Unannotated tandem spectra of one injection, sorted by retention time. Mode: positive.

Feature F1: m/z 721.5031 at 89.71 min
184.059; 22 / 477.449; 14 / 531.447; 15 / 533.378; 20 / 589.517; 19 / 591.260; 19 / 623.620; 25 / 633.378; 18 / 647.620; 17 / 661.522; 77 / 662.746; 16 / 663.566; 19 / 685.722; 16 / 703.474; 100

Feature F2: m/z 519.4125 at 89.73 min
253.122; 12 / 255.128; 13 / 313.168; 14 / 327.255; 13 / 387.229; 13 / 431.351; 14 / 445.351; 25 / 459.401; 40 / 461.220; 19 / 474.348; 12 / 483.381; 16 / 501.447; 100 / 502.338; 22 / 503.133; 11

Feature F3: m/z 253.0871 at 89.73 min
100.112; 7 / 108.926; 73 / 109.100; 4 / 116.967; 9 / 126.937; 15 / 132.962; 22 / 149.132; 3 / 150.973; 5 / 168.983; 100 / 179.067; 7 / 195.035; 5 / 195.099; 5 / 211.030; 22 / 217.157; 3

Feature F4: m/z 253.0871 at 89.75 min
123.087; 4 / 168.944; 7 / 175.174; 3 / 179.131; 6 / 193.082; 19 / 195.068; 20 / 197.151; 5 / 207.241; 8 / 210.988; 100 / 211.965; 5 / 217.161; 14 / 235.185; 67 / 236.044; 4

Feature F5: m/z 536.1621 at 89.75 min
149.044; 55 / 167.055; 13 / 221.083; 12 / 223.062; 10 / 239.093; 6 / 281.050; 72 / 299.060; 100 / 326.965; 5 / 341.016; 10 / 344.974; 25 / 359.026; 17 / 415.035; 45 / 417.856; 8 / 476.869; 11

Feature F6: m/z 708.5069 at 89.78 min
184.072; 5 / 374.851; 6 / 430.792; 8 / 439.202; 17 / 448.804; 29 / 495.264; 100 / 514.886; 23 / 516.901; 7 / 540.886; 6 / 542.881; 7 / 551.325; 49 / 558.947; 5 / 607.388; 11 / 622.804; 15

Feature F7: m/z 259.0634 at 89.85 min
155.113; 11 / 157.010; 36 / 177.004; 11 / 185.182; 14 / 199.148; 81 / 201.190; 17 / 215.198; 13 / 216.999; 100 / 223.143; 10 / 224.175; 10 / 227.282; 17 / 231.112; 15 / 241.246; 60 / 242.179; 33

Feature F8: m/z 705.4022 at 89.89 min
123.041; 15 / 137.058; 6 / 151.114; 6 / 181.082; 18 / 184.072; 39 / 197.078; 10 / 217.019; 9 / 239.124; 11 / 253.139; 8 / 255.117; 11 / 259.064; 100 / 327.078; 15 / 403.772; 6 / 469.324; 12

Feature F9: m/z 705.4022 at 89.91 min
184.070; 3 / 259.024; 65 / 469.376; 100 / 559.561; 4 / 573.527; 4 / 575.427; 4 / 579.408; 9 / 617.469; 3 / 631.464; 4 / 645.457; 16 / 647.596; 6 / 686.699; 7 / 687.619; 16 / 688.709; 4

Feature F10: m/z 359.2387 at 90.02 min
123.065; 15 / 197.082; 12 / 211.209; 11 / 255.227; 13 / 271.179; 26 / 285.244; 13 / 299.157; 29 / 301.153; 12 / 313.303; 9 / 314.184; 12 / 315.181; 12 / 317.158; 15 / 341.305; 100 / 342.211; 21

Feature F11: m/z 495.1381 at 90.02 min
259.064; 100 / 383.139; 9 / 439.201; 18

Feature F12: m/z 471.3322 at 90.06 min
208.987; 25 / 271.229; 38 / 281.171; 23 / 283.089; 26 / 325.219; 24 / 330.262; 26 / 331.195; 36 / 341.190; 30 / 383.201; 31 / 397.275; 31 / 411.199; 47 / 413.220; 26 / 453.337; 100 / 454.269; 35

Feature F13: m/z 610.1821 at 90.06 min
149.044; 18 / 167.055; 5 / 221.083; 30 / 239.094; 13 / 266.998; 5 / 281.050; 15 / 283.262; 15 / 285.008; 36 / 299.060; 23 / 344.975; 7 / 355.068; 100 / 400.983; 12 / 415.034; 8 / 418.994; 7

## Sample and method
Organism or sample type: Mus musculus
Mass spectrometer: LTQ Orbitrap Velos Pro
Run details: method: lipidomics LC-MS/MS positive mode, LTQ Orbitrap Velos Pro; time: 1 days; material: lung
Title: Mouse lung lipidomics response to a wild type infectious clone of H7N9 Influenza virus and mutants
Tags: omics, lipidomics, H7N9
MassIVE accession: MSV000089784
